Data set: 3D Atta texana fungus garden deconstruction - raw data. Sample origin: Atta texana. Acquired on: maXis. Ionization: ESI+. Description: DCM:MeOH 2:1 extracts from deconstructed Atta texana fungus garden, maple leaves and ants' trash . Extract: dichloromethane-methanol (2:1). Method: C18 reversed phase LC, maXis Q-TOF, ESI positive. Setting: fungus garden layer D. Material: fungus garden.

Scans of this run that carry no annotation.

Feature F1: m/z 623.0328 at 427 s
strong (>30%): 540.0054 623.0328 477.9870 558.0169
medium (5-30%): 475.9920 393.9682 455.9875 331.9526 413.9755 415.9690 541.0100 351.9593 457.9859 289.9384 353.9536 395.9621
weak (<5%): 290.9243 269.9347 329.9571 291.9395 559.0150 391.9740 125.9877

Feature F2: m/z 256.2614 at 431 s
strong (>30%): 256.2594
medium (5-30%): 102.0849 116.1032 121.0990 103.0919 119.0843 163.1121 197.1163
weak (<5%): 240.1086 149.0068 186.1082 160.1078 146.1016 199.0976 157.0113 241.1852

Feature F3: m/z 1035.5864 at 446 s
strong (>30%): 609.2705 610.2734
medium (5-30%): 591.2543 611.2778
weak (<5%): 592.2567

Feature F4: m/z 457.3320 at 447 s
strong (>30%): 439.3188 193.1200 411.3250 369.3119 165.1242
medium (5-30%): 440.3223 137.1306 393.3126 383.3282 161.1311 412.3293 233.1875 135.1135 159.1145 189.1630 191.1778 370.3138 301.1799 351.2993 299.2349 203.1778 123.1135 147.1141 175.1465 231.1704 367.2997 121.0970 421.3409

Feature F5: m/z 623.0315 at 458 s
strong (>30%): 540.0043 623.0307 477.9882 558.0151
medium (5-30%): 475.9945 393.9697 455.9854 413.9753 415.9701 541.0086 351.9579 331.9496 457.9790 559.0176 478.9862 329.9577 621.2701
weak (<5%): 289.9430 287.9469 290.9255 395.9623 292.9250 353.9529 373.9612 333.9462 269.9361

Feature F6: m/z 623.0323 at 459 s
strong (>30%): 540.0055 623.0307 477.9878 558.0146
medium (5-30%): 475.9925 393.9686 413.9741 455.9854 541.0074 415.9708 351.9564 331.9511 289.9402 457.9770
weak (<5%): 395.9677 478.9954 353.9515 329.9575 559.0184 269.9339 291.9351 416.9589

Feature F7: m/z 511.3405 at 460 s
strong (>30%): 205.1928 149.0570 451.3171
medium (5-30%): 189.0881 109.0977 206.1971 452.3249 231.1012 95.0835 229.1209 511.3370 135.1144 149.0928 287.2334 121.0995 203.1043 453.3372 435.3258 213.0866 215.1059 269.1505 423.3266 201.1243 137.1300 227.1052 149.1289 173.1293 163.1467

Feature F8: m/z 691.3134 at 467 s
strong (>30%): 691.3137
medium (5-30%): 689.4512 631.2932 177.1601 135.0793 257.0835 251.1227 189.1607 105.0678 159.0796 594.2983 197.0752 593.2695 233.1528 149.1312 107.0827 109.0615 147.1167 223.1347 205.1519 187.1374 145.1013 139.0401
weak (<5%): 247.1621 161.1315 503.2281 533.2508 201.1590

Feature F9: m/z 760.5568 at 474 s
strong (>30%): 184.0709
medium (5-30%): 272.2549 138.0889 257.2254 290.2456 273.2191 275.2328 185.0757 274.2515 292.2607 278.2456 308.2564 145.0988 291.2468 156.1006 182.1155 562.4863 261.2204 173.1319 245.2253 546.4846 580.4926
weak (<5%): 436.3401 121.0966 119.0837 135.1151 437.3405 131.0820

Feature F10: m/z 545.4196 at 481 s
strong (>30%): 437.3398 438.3425
medium (5-30%): 439.3489
weak (<5%): 165.0877 169.0840 99.0399 249.1099

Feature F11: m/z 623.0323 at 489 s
strong (>30%): 540.0068 623.0324 477.9889 558.0165
medium (5-30%): 475.9932 393.9703 455.9873 413.9766 415.9709 331.9530 541.0098 351.9588 289.9446 457.9841
weak (<5%): 269.9347 478.9874 329.9575 373.9647 287.9472 559.0217 245.9373 353.9523 290.9286 395.9634

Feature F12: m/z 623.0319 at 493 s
strong (>30%): 623.0327 540.0057 477.9872 558.0161
medium (5-30%): 475.9942 393.9685 455.9847 413.9747 415.9708 331.9517 541.0079 351.9595 289.9402 457.9846 478.9835
weak (<5%): 373.9634 395.9647 290.9264 291.9348 287.9478 329.9572
